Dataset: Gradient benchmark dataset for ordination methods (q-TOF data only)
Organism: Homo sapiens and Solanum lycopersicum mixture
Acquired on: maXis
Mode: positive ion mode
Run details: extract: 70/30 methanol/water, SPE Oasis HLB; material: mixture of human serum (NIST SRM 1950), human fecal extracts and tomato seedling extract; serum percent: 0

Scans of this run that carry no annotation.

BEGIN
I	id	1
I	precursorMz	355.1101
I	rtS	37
m/z | I(rel)
:-: | :-:
163.0401 | 100
135.0459 | 28
145.0307 | 21
164.0428 | 9
117.0346 | 6
107.0514 | 4
END

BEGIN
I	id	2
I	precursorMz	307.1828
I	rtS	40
m/z | I(rel)
:-: | :-:
177.0563 | 100
145.0303 | 54
178.0598 | 17
117.0358 | 9
248.1313 | 4
146.0311 | 4
END

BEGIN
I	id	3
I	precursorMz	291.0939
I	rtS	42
m/z | I(rel)
:-: | :-:
139.0403 | 100
123.0451 | 55
147.0453 | 40
161.0602 | 23
207.0657 | 19
140.0463 | 12
124.0496 | 12
189.0585 | 10
91.0564 | 8
177.0554 | 7
143.0490 | 7
165.0556 | 7
133.0698 | 7
179.0695 | 6
111.0426 | 6
185.0651 | 5
148.0428 | 5
179.0414 | 5
203.1175 | 5
84.0816 | 4
203.0661 | 4
115.9577 | 4
119.0503 | 4
END

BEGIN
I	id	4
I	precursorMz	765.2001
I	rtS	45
m/z | I(rel)
:-: | :-:
463.1410 | 100
464.1429 | 15
331.0946 | 7
303.0459 | 5
465.1497 | 5
602.0297 | 5
677.9173 | 4
695.9687 | 4
END

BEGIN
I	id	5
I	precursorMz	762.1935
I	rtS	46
m/z | I(rel)
:-: | :-:
463.1449 | 100
331.0966 | 14
602.0305 | 13
677.9660 | 10
721.9536 | 9
219.0180 | 9
695.9800 | 8
739.9832 | 8
303.0475 | 6
464.1453 | 6
533.0533 | 6
177.0542 | 6
463.0457 | 6
325.0402 | 5
359.0535 | 5
261.0884 | 5
419.0222 | 5
479.1040 | 4
318.0852 | 4
364.0628 | 4
629.9401 | 4
END

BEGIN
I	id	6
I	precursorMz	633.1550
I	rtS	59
m/z | I(rel)
:-: | :-:
331.1025 | 100
303.0511 | 53
325.0324 | 26
622.0291 | 20
377.0197 | 18
395.0307 | 16
332.1057 | 16
324.0220 | 13
304.0526 | 13
219.0189 | 13
487.0843 | 10
521.0511 | 8
419.0303 | 8
201.0084 | 8
396.0276 | 7
503.0426 | 6
237.0292 | 6
158.9983 | 6
359.0103 | 5
203.0236 | 5
331.0240 | 5
631.0920 | 4
129.0560 | 4
378.0284 | 4
347.0566 | 4
END

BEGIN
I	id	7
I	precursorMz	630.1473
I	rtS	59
m/z | I(rel)
:-: | :-:
303.0494 | 100
331.1010 | 80
395.0274 | 25
219.0206 | 19
325.0314 | 16
203.0238 | 16
503.0442 | 16
324.0259 | 15
377.0160 | 15
419.0269 | 14
304.0553 | 14
201.0070 | 11
485.0378 | 10
237.0310 | 8
487.0885 | 8
177.0114 | 8
365.0732 | 7
183.0011 | 6
401.0184 | 6
158.9940 | 6
287.0490 | 6
129.0531 | 6
185.0121 | 6
179.0240 | 6
245.0388 | 5
347.0668 | 5
340.9859 | 5
169.0457 | 5
END

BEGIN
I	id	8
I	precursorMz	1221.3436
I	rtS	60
m/z | I(rel)
:-: | :-:
303.0507 | 100
304.0531 | 14
465.1020 | 11
END

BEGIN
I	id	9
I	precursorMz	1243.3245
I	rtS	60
m/z | I(rel)
:-: | :-:
633.1418 | 100
634.1456 | 31
303.0497 | 15
635.1458 | 6
END

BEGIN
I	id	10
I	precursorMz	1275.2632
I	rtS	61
m/z | I(rel)
:-: | :-:
519.0222 | 100
658.0054 | 98
659.0126 | 49
665.0790 | 46
520.0240 | 26
633.1421 | 22
666.0838 | 21
503.0233 | 13
521.0251 | 12
518.0137 | 12
303.0540 | 12
657.9338 | 10
517.0192 | 10
363.0299 | 8
431.0070 | 8
656.0120 | 7
634.1369 | 6
659.9984 | 6
667.0886 | 6
452.9911 | 6
277.0050 | 5
END

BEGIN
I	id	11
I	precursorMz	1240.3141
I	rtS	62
m/z | I(rel)
:-: | :-:
633.1437 | 100
634.1476 | 20
303.0494 | 17
END

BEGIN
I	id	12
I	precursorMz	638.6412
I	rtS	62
m/z | I(rel)
:-: | :-:
303.0500 | 100
622.0273 | 26
304.0549 | 19
602.0242 | 17
519.0152 | 13
377.0152 | 12
395.0284 | 11
396.0315 | 8
374.9810 | 7
503.0400 | 6
470.9931 | 6
391.9736 | 5
416.9865 | 5
521.0231 | 5
452.9940 | 5
623.0389 | 5
388.9610 | 4
222.1179 | 4
636.1531 | 4
END

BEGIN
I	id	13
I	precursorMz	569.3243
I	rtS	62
m/z | I(rel)
:-: | :-:
569.3174 | 100
155.0760 | 4
86.0979 | 3
END

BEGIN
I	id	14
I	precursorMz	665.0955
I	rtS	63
m/z | I(rel)
:-: | :-:
622.0277 | 100
428.9881 | 14
540.0157 | 12
623.0372 | 11
392.9790 | 11
519.0148 | 9
621.9365 | 9
602.0242 | 7
391.9760 | 6
388.9657 | 5
443.0114 | 5
END

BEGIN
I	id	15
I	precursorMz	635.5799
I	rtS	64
m/z | I(rel)
:-: | :-:
633.1425 | 100
331.0994 | 86
303.0482 | 56
622.0310 | 47
395.0266 | 37
325.0316 | 30
377.0155 | 20
324.0319 | 18
396.0429 | 14
332.1100 | 13
623.0308 | 12
201.0090 | 10
177.0068 | 10
503.0391 | 8
539.9990 | 8
487.0847 | 7
219.0220 | 7
203.0216 | 7
165.0201 | 6
109.0346 | 6
340.9853 | 6
222.1131 | 6
327.0369 | 6
241.0483 | 5
519.0164 | 5
346.1236 | 5
139.0327 | 5
156.1050 | 5
END

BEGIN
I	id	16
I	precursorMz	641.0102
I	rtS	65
m/z | I(rel)
:-: | :-:
602.0253 | 100
582.0201 | 21
603.0309 | 16
222.1173 | 10
639.3380 | 10
622.0358 | 10
539.9895 | 8
517.9907 | 8
562.0053 | 8
337.2007 | 7
617.9612 | 6
339.2137 | 6
542.0127 | 6
293.1807 | 5
602.9656 | 5
601.9066 | 5
309.9659 | 4
521.9941 | 4
191.9643 | 4
383.2141 | 4
END

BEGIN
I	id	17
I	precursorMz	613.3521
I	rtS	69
m/z | I(rel)
:-: | :-:
303.0533 | 100
304.0521 | 19
592.3786 | 7
355.2179 | 6
331.9606 | 6
436.1641 | 5
145.0445 | 5
END

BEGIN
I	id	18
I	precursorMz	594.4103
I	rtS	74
m/z | I(rel)
:-: | :-:
576.3906 | 100
255.2117 | 74
577.3917 | 45
435.2722 | 25
161.1337 | 18
578.3950 | 12
256.2137 | 8
273.2243 | 8
436.2804 | 6
173.1330 | 6
159.1161 | 5
574.3708 | 5
149.0971 | 5
112.0763 | 4
547.3562 | 4
145.1002 | 4
END

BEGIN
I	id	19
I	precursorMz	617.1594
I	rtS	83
m/z | I(rel)
:-: | :-:
617.1517 | 100
540.0062 | 76
331.0985 | 40
475.9937 | 30
558.0192 | 22
477.9967 | 22
415.9823 | 21
335.1687 | 20
271.1273 | 18
332.1061 | 17
331.9488 | 16
455.9784 | 16
308.0324 | 15
309.0381 | 15
391.9831 | 11
337.1985 | 10
351.9572 | 10
287.0626 | 9
539.9264 | 8
373.9718 | 8
339.2279 | 8
310.0497 | 8
435.9790 | 8
289.9483 | 7
349.9746 | 7
228.9750 | 7
155.0804 | 6
293.2052 | 6
END

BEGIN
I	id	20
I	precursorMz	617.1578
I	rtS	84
m/z | I(rel)
:-: | :-:
331.1025 | 100
540.0060 | 62
477.9914 | 42
308.0269 | 36
393.9680 | 28
558.0186 | 20
309.0376 | 18
475.9911 | 18
332.1090 | 16
287.0600 | 14
455.9890 | 12
471.1063 | 10
333.9492 | 9
331.9512 | 9
351.9644 | 8
415.9757 | 8
287.0253 | 7
99.9959 | 7
245.9400 | 7
339.2195 | 7
373.9612 | 7
204.9736 | 7
414.9576 | 6
335.1699 | 6
149.9962 | 5
183.9939 | 5
163.0448 | 5
288.0590 | 5
END

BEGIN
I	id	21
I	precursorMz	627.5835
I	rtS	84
m/z | I(rel)
:-: | :-:
622.0333 | 100
624.0321 | 91
361.0272 | 47
625.0322 | 46
379.0348 | 34
287.0615 | 27
623.0412 | 18
542.0120 | 14
380.0453 | 14
540.0066 | 10
477.9878 | 9
626.0435 | 9
560.0228 | 9
325.0005 | 9
415.9813 | 8
487.0641 | 8
219.0191 | 8
179.0212 | 8
224.0551 | 7
623.9442 | 7
413.9701 | 7
543.0149 | 7
469.0395 | 6
414.9729 | 6
615.1060 | 6
326.0712 | 6
182.9939 | 5
237.0268 | 5
END

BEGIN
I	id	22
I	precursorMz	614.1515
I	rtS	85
m/z | I(rel)
:-: | :-:
331.0996 | 100
287.0574 | 51
288.0595 | 27
308.0319 | 24
471.0873 | 20
379.0404 | 19
309.0365 | 15
361.0215 | 13
303.0451 | 13
403.0330 | 11
149.0141 | 10
195.0220 | 10
219.0198 | 9
185.0437 | 9
471.0419 | 8
469.0414 | 8
337.2031 | 7
161.0192 | 7
335.1677 | 6
373.9577 | 6
159.0062 | 6
558.0225 | 6
END

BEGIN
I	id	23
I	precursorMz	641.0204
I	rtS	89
m/z | I(rel)
:-: | :-:
602.0217 | 100
603.0272 | 23
562.0115 | 10
582.0107 | 10
617.9632 | 9
601.9587 | 8
517.9969 | 8
540.0057 | 7
541.9919 | 6
637.9867 | 6
604.0219 | 5
331.9527 | 4
311.9502 | 4
END

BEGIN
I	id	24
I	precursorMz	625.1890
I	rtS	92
m/z | I(rel)
:-: | :-:
622.0280 | 100
623.0309 | 33
540.0051 | 17
477.9882 | 6
558.0160 | 5
393.9701 | 5
475.9926 | 4
541.0081 | 4
END

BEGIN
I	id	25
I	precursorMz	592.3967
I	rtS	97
m/z | I(rel)
:-: | :-:
574.3726 | 100
576.3884 | 65
575.3794 | 41
577.3885 | 29
253.1960 | 19
149.0990 | 14
112.0757 | 13
255.2140 | 11
157.1023 | 11
254.1987 | 7
287.0602 | 7
435.2747 | 7
335.1705 | 5
163.1138 | 5
256.2168 | 5
143.0889 | 5
161.1347 | 5
575.2758 | 5
197.1358 | 5
433.2648 | 4
357.2312 | 4
574.2861 | 4
592.3885 | 4
558.3804 | 4
91.0401 | 4
END

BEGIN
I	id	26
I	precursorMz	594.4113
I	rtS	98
m/z | I(rel)
:-: | :-:
576.3876 | 100
577.3925 | 43
574.3763 | 31
112.0758 | 12
575.3773 | 11
255.2092 | 11
578.3948 | 7
253.1998 | 6
576.3126 | 5
END

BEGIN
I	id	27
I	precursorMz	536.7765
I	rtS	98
m/z | I(rel)
:-: | :-:
527.7650 | 100
528.2663 | 76
112.0780 | 60
414.3415 | 48
528.7697 | 34
526.7612 | 28
479.1335 | 16
124.1115 | 14
527.2647 | 13
149.0915 | 11
415.3447 | 11
255.2156 | 11
107.0887 | 10
529.2764 | 10
456.1962 | 10
123.1163 | 8
163.1189 | 8
295.2036 | 7
253.1969 | 7
95.0476 | 7
109.0665 | 7
456.6955 | 7
457.7119 | 6
528.2065 | 6
91.0435 | 6
339.2208 | 6
84.0841 | 6
127.0398 | 6
END

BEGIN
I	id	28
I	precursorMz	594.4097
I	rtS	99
m/z | I(rel)
:-: | :-:
576.3884 | 100
577.3925 | 35
112.0770 | 10
578.3929 | 8
574.3735 | 5
255.2094 | 4
END

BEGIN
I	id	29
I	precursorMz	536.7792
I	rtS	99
m/z | I(rel)
:-: | :-:
527.7644 | 100
528.2658 | 55
112.0765 | 35
414.3375 | 23
528.7676 | 15
415.3424 | 9
529.2723 | 8
145.0521 | 6
161.1328 | 6
127.0401 | 5
113.0826 | 4
97.0317 | 4
526.7585 | 4
END

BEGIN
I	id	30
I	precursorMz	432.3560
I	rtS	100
m/z | I(rel)
:-: | :-:
414.3366 | 100
415.3405 | 27
112.0762 | 20
161.1337 | 8
255.2129 | 7
416.3427 | 5
273.2214 | 5
END

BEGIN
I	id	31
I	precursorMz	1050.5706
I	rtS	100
m/z | I(rel)
:-: | :-:
1032.5385 | 100
1033.5426 | 51
1034.5455 | 17
END

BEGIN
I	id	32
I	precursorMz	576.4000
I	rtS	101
m/z | I(rel)
:-: | :-:
112.0780 | 100
414.3300 | 63
339.2179 | 41
379.0350 | 34
161.1353 | 32
234.9939 | 31
276.9934 | 29
255.2064 | 25
337.2017 | 22
291.0235 | 20
574.3838 | 20
397.3199 | 17
415.3419 | 16
338.2066 | 14
END

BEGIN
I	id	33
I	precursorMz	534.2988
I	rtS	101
m/z | I(rel)
:-: | :-:
527.7629 | 100
528.2638 | 46
414.3366 | 35
112.0765 | 32
479.1386 | 7
415.3422 | 7
528.7708 | 7
115.0373 | 6
145.0519 | 6
253.1939 | 5
127.0381 | 5
84.0808 | 5
255.2090 | 5
161.1340 | 4
END

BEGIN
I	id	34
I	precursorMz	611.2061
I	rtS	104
m/z | I(rel)
:-: | :-:
303.0875 | 100
303.0519 | 20
304.0910 | 17
153.0172 | 16
195.0328 | 15
574.3763 | 10
177.0579 | 9
176.1105 | 8
263.0592 | 7
151.0762 | 7
179.0383 | 7
592.3850 | 7
105.0354 | 6
237.0456 | 6
101.0613 | 6
285.0860 | 5
129.0574 | 5
245.0425 | 5
303.0246 | 5
460.0264 | 5
END

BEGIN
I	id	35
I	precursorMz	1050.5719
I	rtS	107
m/z | I(rel)
:-: | :-:
1032.5455 | 100
1033.5408 | 49
1034.5563 | 21
1035.5487 | 6
1032.4069 | 5
576.3989 | 4
END

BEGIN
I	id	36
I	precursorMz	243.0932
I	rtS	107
m/z | I(rel)
:-: | :-:
172.0871 | 100
216.0783 | 74
198.0680 | 71
170.0724 | 24
145.0786 | 21
199.0696 | 16
217.0757 | 15
173.0906 | 14
157.0633 | 9
118.0688 | 8
130.0677 | 7
155.0507 | 6
103.0579 | 6
183.0494 | 6
171.0724 | 5
200.0817 | 5
157.0168 | 4
182.0777 | 4
116.0475 | 4
END

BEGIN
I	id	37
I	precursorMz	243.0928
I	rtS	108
m/z | I(rel)
:-: | :-:
198.0675 | 100
172.0890 | 86
216.0777 | 61
170.0730 | 43
243.0907 | 40
145.0770 | 25
130.0671 | 19
200.0821 | 18
173.0901 | 16
199.0678 | 15
157.0697 | 8
103.0540 | 8
217.0830 | 7
116.0509 | 6
171.0762 | 5
216.0291 | 5
225.0776 | 5
201.0869 | 4
146.0827 | 4
129.0541 | 4
END

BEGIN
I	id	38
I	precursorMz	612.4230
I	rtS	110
m/z | I(rel)
:-: | :-:
576.3918 | 100
255.2118 | 62
577.3921 | 43
435.2738 | 27
161.1329 | 18
594.4082 | 16
303.0880 | 13
576.3291 | 12
256.2173 | 11
301.0675 | 10
578.3912 | 10
159.1167 | 10
595.4047 | 9
273.2219 | 8
303.0561 | 8
149.0967 | 8
547.3527 | 8
153.0206 | 8
579.3875 | 7
436.2574 | 7
427.0688 | 6
548.3712 | 6
558.0095 | 6
147.1163 | 6
163.1128 | 6
148.1225 | 6
302.0721 | 5
345.0980 | 5
END

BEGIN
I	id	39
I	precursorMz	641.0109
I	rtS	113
m/z | I(rel)
:-: | :-:
602.0214 | 100
603.0400 | 18
518.0133 | 12
582.0231 | 9
637.9688 | 9
540.0107 | 8
337.2068 | 6
562.0038 | 6
219.1047 | 5
601.9074 | 5
122.1028 | 5
619.9790 | 5
455.9786 | 5
148.1106 | 5
END

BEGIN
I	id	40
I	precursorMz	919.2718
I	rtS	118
m/z | I(rel)
:-: | :-:
303.0509 | 100
177.0568 | 53
304.0516 | 21
291.0888 | 20
167.0363 | 12
245.0865 | 6
178.0572 | 4
END

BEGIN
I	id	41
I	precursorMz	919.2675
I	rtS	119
m/z | I(rel)
:-: | :-:
303.0507 | 100
177.0563 | 48
291.0886 | 19
167.0359 | 13
304.0538 | 11
245.0826 | 6
178.0597 | 6
END

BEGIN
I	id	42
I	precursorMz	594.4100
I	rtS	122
m/z | I(rel)
:-: | :-:
576.3907 | 100
255.2124 | 59
577.3911 | 37
435.2730 | 19
161.1344 | 13
256.2150 | 9
273.2194 | 9
578.3951 | 7
436.2738 | 7
147.1194 | 5
576.3093 | 4
END

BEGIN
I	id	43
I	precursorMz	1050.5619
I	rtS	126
m/z | I(rel)
:-: | :-:
1050.5531 | 100
1032.5472 | 10
306.1131 | 5
162.1302 | 4
432.3539 | 4
622.0228 | 4
1034.5541 | 3
298.1267 | 3
595.4080 | 3
259.0314 | 3
END

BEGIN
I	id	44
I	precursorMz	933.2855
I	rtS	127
m/z | I(rel)
:-: | :-:
287.0556 | 100
207.0678 | 66
275.0895 | 15
167.0346 | 13
288.0584 | 12
287.0074 | 10
321.0981 | 9
449.1098 | 8
622.0707 | 7
208.0691 | 6
303.0648 | 6
175.0394 | 5
289.0626 | 5
359.1424 | 5
END

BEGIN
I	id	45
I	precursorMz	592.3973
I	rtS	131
m/z | I(rel)
:-: | :-:
255.2144 | 100
435.2758 | 38
161.1356 | 31
140.1097 | 29
256.2131 | 23
273.2245 | 14
576.3981 | 13
574.3672 | 13
112.1141 | 12
215.1839 | 11
436.2849 | 9
575.3763 | 9
147.1173 | 8
548.4022 | 8
162.1350 | 8
337.2120 | 7
344.0827 | 7
263.0671 | 7
557.3515 | 6
230.1310 | 6
253.2049 | 6
257.2108 | 6
END

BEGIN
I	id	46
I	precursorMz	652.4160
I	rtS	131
m/z | I(rel)
:-: | :-:
592.3827 | 100
255.2129 | 43
593.3867 | 29
545.3511 | 25
574.3751 | 23
435.2727 | 15
634.3967 | 12
575.3796 | 9
546.3492 | 8
121.0662 | 8
165.0926 | 8
161.1344 | 6
161.0967 | 6
594.3975 | 6
256.2131 | 5
159.1153 | 5
635.4034 | 5
178.1240 | 5
182.1187 | 5
147.0839 | 4
END

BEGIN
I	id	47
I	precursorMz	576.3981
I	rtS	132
m/z | I(rel)
:-: | :-:
253.1956 | 100
558.3794 | 69
271.2080 | 41
157.1023 | 25
574.3704 | 23
147.1184 | 19
559.3759 | 19
133.1050 | 16
161.1339 | 16
171.1166 | 16
254.2017 | 16
127.0447 | 13
255.2097 | 13
142.1229 | 12
183.1203 | 11
435.2787 | 11
340.2141 | 11
269.1917 | 11
414.3495 | 11
105.0731 | 11
151.1125 | 10
114.0961 | 10
272.2077 | 10
126.1282 | 10
149.1359 | 9
251.1833 | 9
162.1314 | 9
231.1588 | 8
END

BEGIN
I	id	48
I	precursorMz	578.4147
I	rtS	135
m/z | I(rel)
:-: | :-:
255.2120 | 100
560.3922 | 42
161.1350 | 30
256.2151 | 20
576.3904 | 19
561.3939 | 17
435.2739 | 14
147.1194 | 10
273.2228 | 10
159.1160 | 9
114.0907 | 7
173.1348 | 6
436.2753 | 5
145.1039 | 5
145.0486 | 4
END

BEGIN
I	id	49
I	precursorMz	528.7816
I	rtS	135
m/z | I(rel)
:-: | :-:
416.3503 | 100
161.1327 | 80
519.7679 | 62
457.2053 | 58
417.3590 | 34
255.2115 | 32
145.0534 | 28
457.7124 | 24
520.2690 | 22
479.1417 | 21
147.1190 | 20
124.1140 | 18
115.0415 | 13
114.0934 | 12
273.2198 | 12
447.7456 | 10
256.2135 | 9
462.7490 | 9
520.7689 | 9
458.2067 | 8
107.0873 | 8
109.0636 | 8
97.0286 | 7
329.0823 | 7
163.0620 | 7
95.0897 | 6
159.1156 | 6
398.3453 | 6
END

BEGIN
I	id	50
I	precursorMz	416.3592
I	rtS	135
m/z | I(rel)
:-: | :-:
416.3534 | 100
161.1340 | 30
273.2229 | 29
255.2121 | 23
398.3415 | 13
274.2248 | 8
173.1377 | 6
399.3496 | 6
159.1188 | 6
414.3393 | 4
147.1177 | 4
256.2150 | 3
162.1382 | 3
124.1161 | 3
135.1181 | 2
114.0920 | 2
167.0699 | 2
213.1644 | 2
203.1469 | 2
400.3454 | 2
149.1329 | 1
126.1310 | 1
215.1826 | 1
257.2283 | 1
105.0704 | 1
381.3286 | 1
193.1622 | 1
222.1231 | 1
END

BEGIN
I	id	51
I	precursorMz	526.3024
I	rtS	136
m/z | I(rel)
:-: | :-:
416.3527 | 100
255.2123 | 44
161.1340 | 42
519.7690 | 32
457.2037 | 32
417.3548 | 27
145.0499 | 22
479.1384 | 18
273.2220 | 16
398.3432 | 13
457.7005 | 13
85.0308 | 12
126.1289 | 12
127.0400 | 11
114.0942 | 10
520.2527 | 10
115.0414 | 9
256.2132 | 9
435.2714 | 9
462.7510 | 8
147.1185 | 8
151.1114 | 7
107.0881 | 7
329.0883 | 6
418.3580 | 5
105.0710 | 5
163.0610 | 5
133.1024 | 5
END
